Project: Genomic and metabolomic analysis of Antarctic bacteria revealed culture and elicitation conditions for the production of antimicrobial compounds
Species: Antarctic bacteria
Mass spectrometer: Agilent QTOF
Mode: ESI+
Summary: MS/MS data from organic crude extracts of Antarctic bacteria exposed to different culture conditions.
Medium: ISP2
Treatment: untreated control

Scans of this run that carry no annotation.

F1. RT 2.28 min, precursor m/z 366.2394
strong (>30%): 83.0879 99.9208 105.0708 109.0994 229.1022 366.2405
medium (5-30%): 69.0677 81.0744 85.0612 95.0821 123.1153 133.0883 134.0559 169.0963 198.1298 216.1516 228.0980 235.0907 299.1627 323.1908 349.1989 349.2856

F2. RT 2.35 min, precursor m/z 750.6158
strong (>30%): 750.6219
medium (5-30%): 95.0830 150.0553 733.6043
weak (<5%): 61.0073 93.0703 135.1152 217.1918 230.1140 232.1229 273.2562 274.2576 287.2648 300.1942 327.2136 328.2276 354.2343 362.2549 403.1065 422.3007 436.3120 614.5010

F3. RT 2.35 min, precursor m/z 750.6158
strong (>30%): 150.0541 750.6160
medium (5-30%): 95.0834 122.1046 149.1294 190.0851 191.1775 315.3138 354.2368 505.3908 608.4733
weak (<5%): 203.0853 231.2157 258.1432 341.3160 490.3696 521.4178 548.4375 628.4843 654.5172 683.6100 694.5654

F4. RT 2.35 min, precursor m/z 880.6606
strong (>30%): 880.6641
weak (<5%): 117.9829 282.7037 844.6450 862.6474 870.5344

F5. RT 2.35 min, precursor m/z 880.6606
strong (>30%): 880.6619
weak (<5%): 526.7164 532.3456 603.0991 733.3041 797.3983 847.4496 862.6573 863.6339

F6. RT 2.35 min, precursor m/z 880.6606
strong (>30%): 880.6644
medium (5-30%): 844.6256 862.6500 863.6569
weak (<5%): 249.1006 271.2448 280.1293 409.0684 555.2556 583.7495 790.6170 808.6349 827.6288 837.6755 863.3975 877.6803

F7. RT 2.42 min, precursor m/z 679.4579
strong (>30%): 679.4601
weak (<5%): 676.9007

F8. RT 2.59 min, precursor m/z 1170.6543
strong (>30%): 231.8152 1126.6748 1128.6815 1163.4708 1170.6528
medium (5-30%): 1127.6719

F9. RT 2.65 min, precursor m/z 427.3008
strong (>30%): 427.3060
medium (5-30%): 151.1451
weak (<5%): 57.0684 85.1088 95.0842 279.1571 289.9885 325.3149

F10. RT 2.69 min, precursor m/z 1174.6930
strong (>30%): 1174.6951
medium (5-30%): 461.2254
weak (<5%): 642.4045 730.3685 1061.6262 1153.9861 1158.5179 1159.0016 1168.1008 1171.8265

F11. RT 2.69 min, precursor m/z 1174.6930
strong (>30%): 1174.6964
weak (<5%): 200.0671 515.4528 807.5858 1062.6284 1075.9479 1137.6233 1148.6594 1150.1401 1151.3922 1157.6655 1167.5271 1172.1543

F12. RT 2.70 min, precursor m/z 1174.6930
strong (>30%): 1174.6965
medium (5-30%): 268.1261 694.2489 928.5630
weak (<5%): 508.2713 518.3143 566.3268 615.3616 654.9431 711.4039 783.7493 827.3484 903.5610 1061.6030 1090.8804 1101.5959 1137.9033 1144.0919 1146.5745

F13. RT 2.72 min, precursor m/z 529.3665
strong (>30%): 529.3678
medium (5-30%): 307.2247 331.2599
weak (<5%): 177.1217 261.1158 263.0883 470.3176 514.3845 515.4045 526.8578

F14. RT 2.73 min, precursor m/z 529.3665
strong (>30%): 529.3701
medium (5-30%): 115.0725 239.1626 351.2053 373.1949 470.3102
weak (<5%): 86.0942 148.9531 203.1430 206.1506 237.1419 245.1529 263.2088 277.1675 291.2068 297.2587 356.2578 471.2475 493.2737 497.2610 500.1493 512.3025

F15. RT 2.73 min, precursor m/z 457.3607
strong (>30%): 177.0953 301.1939 320.8578 349.2725

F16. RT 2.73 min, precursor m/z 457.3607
strong (>30%): 457.3565
medium (5-30%): 119.0874 151.1483 174.0536 184.0959 289.2065 307.2378 389.2346 442.3670
weak (<5%): 161.0526 175.1479 177.1258 295.2051 296.1110 327.2271 369.2906 391.3112 399.2809

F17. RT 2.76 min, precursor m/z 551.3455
strong (>30%): 551.3476
weak (<5%): 83.0798 172.9631 176.1020 327.1938 406.2773 421.2772 422.2919 423.2729 477.2718 491.0448 507.3342 533.3403

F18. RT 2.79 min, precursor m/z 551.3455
strong (>30%): 551.3497
medium (5-30%): 125.1325 271.2646 327.1881 351.1794 516.3715 537.3868 548.2626 548.9511
weak (<5%): 295.0053 394.0438

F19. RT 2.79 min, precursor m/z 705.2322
strong (>30%): 705.2349
weak (<5%): 254.0352 357.1881 438.1774

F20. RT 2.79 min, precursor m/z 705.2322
strong (>30%): 705.2363
weak (<5%): 156.9630 190.0455 225.1239 312.1601 381.0383 465.1677 688.0300 689.3004

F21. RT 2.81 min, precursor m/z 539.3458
strong (>30%): 539.3502
medium (5-30%): 283.1227 283.2944 311.2223 479.3752
weak (<5%): 105.0667 337.3230 413.3395 461.3491 523.4385

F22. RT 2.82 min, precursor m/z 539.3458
strong (>30%): 93.0671 97.1019 98.0596 105.0713 358.1891 539.3527
medium (5-30%): 70.0380 106.0822 107.0817 135.1142 303.1242 377.0800 410.2914 419.2633 447.3452
weak (<5%): 69.0710 409.2838 491.3421 537.4196

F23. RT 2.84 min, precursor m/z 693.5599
strong (>30%): 693.5659
weak (<5%): 264.0352 419.6528 435.3442 491.2965 661.3587

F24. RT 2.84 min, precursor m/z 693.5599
strong (>30%): 693.5618
weak (<5%): 140.0593 142.9508 202.0813 242.1047 271.1205 317.1667 357.1348 421.2339 455.2044 478.1647 503.2650 506.0560 512.3077 599.3730 639.3658

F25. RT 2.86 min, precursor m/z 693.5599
strong (>30%): 693.5649
weak (<5%): 693.3553 693.4943

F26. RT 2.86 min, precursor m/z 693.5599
strong (>30%): 693.5649
weak (<5%): 87.0424 172.9500 180.0992 212.0402 280.1572 317.1668 348.0807 363.2041 391.2097 440.2362 522.5980 525.7091 529.2836 535.7763 620.4210 630.2091 655.4841

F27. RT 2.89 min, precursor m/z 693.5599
strong (>30%): 693.5653
weak (<5%): 625.2629 689.6547 690.0452

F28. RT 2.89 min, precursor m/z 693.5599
strong (>30%): 693.5635
weak (<5%): 137.0646 148.0827 168.0350 207.1349 223.0961 370.1492 423.2238 561.2941

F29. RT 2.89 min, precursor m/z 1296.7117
strong (>30%): 1296.7129
weak (<5%): 296.3595 348.9427 944.9652 1137.5988 1227.2936 1254.4788

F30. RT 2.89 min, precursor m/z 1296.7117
strong (>30%): 1296.7135
weak (<5%): 405.7227 427.2430 686.2648 736.4237 804.3865 1055.5527 1117.9285 1149.1395 1154.6075 1183.6202 1199.3771 1200.3572 1228.0326 1228.6156 1241.8204 1290.1975

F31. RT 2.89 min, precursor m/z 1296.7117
strong (>30%): 1296.7169
medium (5-30%): 1183.6068
weak (<5%): 303.0819 464.2100 548.3011 597.3004 781.3308 792.8845 966.4781 1041.5883 1150.6632 1280.7368 1289.7876

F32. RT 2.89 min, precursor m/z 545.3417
strong (>30%): 545.3441
medium (5-30%): 119.0863
weak (<5%): 139.1122 175.0274 268.1531 289.1007 331.2227 363.3354 375.2046 438.8873 461.3327 479.2322 479.3760 480.3452 481.3024 481.3239 540.9767

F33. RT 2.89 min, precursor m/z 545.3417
strong (>30%): 545.3437
medium (5-30%): 477.2890 479.2344 480.2457
weak (<5%): 81.0691 117.0291 119.0866 223.0870 254.1418 266.1469 375.2097 383.1813 390.2186 419.3062 447.3893 478.3567 479.3026 479.9966 480.3148 485.3152 511.2695 528.3431

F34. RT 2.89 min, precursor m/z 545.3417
strong (>30%): 57.0722 69.0662 119.0490 183.0986 205.0756 233.0757 289.1077 311.2162 333.1575 367.1100 375.2421 401.2869 462.2925 527.3524 545.3456
medium (5-30%): 162.0944 201.1770 207.1003 431.3254 488.3792 490.3850 501.4055

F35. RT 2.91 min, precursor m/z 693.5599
strong (>30%): 693.5644
weak (<5%): 121.1016 403.1035 422.2567 627.3731 689.4995 690.2805 691.2075

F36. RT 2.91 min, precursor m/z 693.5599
strong (>30%): 693.5616
weak (<5%): 90.9733 109.1345 140.1129 166.0693 195.0352 283.2571 354.0789 377.2015 427.1737 438.3256 471.1692 482.1578 506.0679 570.4068 579.3956 608.2679 622.4634 676.5510

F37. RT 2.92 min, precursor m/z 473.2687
strong (>30%): 473.2705
weak (<5%): 298.1936 307.1284 362.2293 460.3261

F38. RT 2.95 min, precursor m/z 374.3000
strong (>30%): 374.3045
medium (5-30%): 359.7810
weak (<5%): 138.1288

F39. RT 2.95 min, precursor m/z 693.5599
strong (>30%): 693.5641
weak (<5%): 334.1118 589.3740 651.3884 657.4335 677.4501

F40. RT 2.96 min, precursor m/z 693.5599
strong (>30%): 693.5606
medium (5-30%): 511.0232
weak (<5%): 151.0751 211.0900 235.1592 383.1146 393.2466 436.2471 535.3219 544.1922 553.4008 589.3813 617.2038 635.5233 658.4247 689.1352 690.0265 691.6349

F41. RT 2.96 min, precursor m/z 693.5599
strong (>30%): 693.5625
medium (5-30%): 161.1003 253.1135 291.0737 323.1611
weak (<5%): 95.0105 123.0785 167.0488 234.0904 279.2374 290.0655 307.1479 310.2762 369.7698 427.3084 437.2085 567.4137 589.3567 599.3974 625.4780 633.2852 676.4781

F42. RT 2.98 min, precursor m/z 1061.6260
strong (>30%): 1061.6302
weak (<5%): 285.9003

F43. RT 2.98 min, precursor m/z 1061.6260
strong (>30%): 1061.6321
weak (<5%): 838.7941 868.5339 879.2784 882.1931 918.2114 927.4445 999.5028 1055.4135 1055.6830 1056.1881

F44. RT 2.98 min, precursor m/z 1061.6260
strong (>30%): 1061.6285
weak (<5%): 67.0170 478.2081 514.2609 586.2396 668.4352 706.3162 714.4390 797.4563 816.4823 824.5485 826.5206 914.5557 915.0432 975.5974 1017.5989 1029.5997 1043.5923 1056.6519 1059.4275

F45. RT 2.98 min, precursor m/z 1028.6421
strong (>30%): 1028.6433
medium (5-30%): 635.4537
weak (<5%): 200.9903 306.1471 475.0544 1025.1797

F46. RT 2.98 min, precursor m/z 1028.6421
strong (>30%): 1028.6417
weak (<5%): 535.8080 636.0287 636.1306 919.5212

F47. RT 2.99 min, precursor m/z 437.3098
strong (>30%): 437.3132
medium (5-30%): 87.0416 112.8753 139.0711 185.1578 299.1154 394.2240 422.3574
weak (<5%): 328.1703 419.3551 435.3373

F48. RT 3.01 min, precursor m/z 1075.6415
strong (>30%): 1075.6450
weak (<5%): 413.2108 662.4187 674.2850 876.0497 924.7084 928.5699 1020.2592 1059.9342 1070.2449 1072.2628 1072.6252

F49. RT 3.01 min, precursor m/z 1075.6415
strong (>30%): 1075.6464
weak (<5%): 413.1629 657.5195 785.4820 910.5785 928.5894 1008.3358 1043.4283 1069.9091 1070.6801

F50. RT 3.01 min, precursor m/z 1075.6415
strong (>30%): 1075.6439
weak (<5%): 135.1154 299.0973 331.2034 457.2072 501.2087 535.2573 549.2526 616.2591 618.2926 713.4932 754.4736 772.4634 799.5189 807.3702 815.5342 830.0946 855.9570 900.6036 928.5794 929.5736 1008.5087

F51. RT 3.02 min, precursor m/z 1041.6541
strong (>30%): 1041.6566
weak (<5%): 414.1816 615.5848 894.5831 956.4788 980.4212 1035.4104 1037.8845 1039.1886

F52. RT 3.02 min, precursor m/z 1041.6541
strong (>30%): 1041.6583
weak (<5%): 251.1143 416.2104 547.2422 566.2855 590.3065 627.2918 652.3286 656.4126 671.3265 714.3709 774.4524 830.5823 833.2155 900.4774 918.5676 949.5724 953.9467 966.5263 1022.4694 1036.0918 1036.2255

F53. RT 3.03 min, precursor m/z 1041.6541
strong (>30%): 1041.6587
weak (<5%): 115.0736 140.8795 166.0849 179.1610 250.0338 329.2463 378.8219 458.2097 493.1453 501.2957 531.3705 559.5003 703.4720 719.4709 720.3879 736.4146 763.5232 840.5060 894.5979 904.5898 1037.3513

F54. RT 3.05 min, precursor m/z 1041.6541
strong (>30%): 1041.6626
weak (<5%): 884.2180

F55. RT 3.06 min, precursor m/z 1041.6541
strong (>30%): 1041.6619
weak (<5%): 894.5826

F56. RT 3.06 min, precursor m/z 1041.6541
strong (>30%): 1041.6614
weak (<5%): 255.1065 352.1556 499.2216 555.3054 648.4715 733.5073 894.5906 905.9830 997.6259 1023.6476

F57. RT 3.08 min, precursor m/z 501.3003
strong (>30%): 501.3041
medium (5-30%): 335.9631
weak (<5%): 324.3111 459.2710 498.2262

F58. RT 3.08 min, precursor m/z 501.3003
strong (>30%): 501.3035
medium (5-30%): 175.0843 361.2728
weak (<5%): 196.0514

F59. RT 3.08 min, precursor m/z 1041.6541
strong (>30%): 1041.6541
medium (5-30%): 783.5536 795.5234
weak (<5%): 362.9201 1035.8408

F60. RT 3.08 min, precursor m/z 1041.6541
strong (>30%): 1041.6655
medium (5-30%): 140.0706 259.1629 304.9822 399.1898 521.0304 536.2579 552.2617 617.3503 665.4260 759.4777 1024.6722
weak (<5%): 715.4784
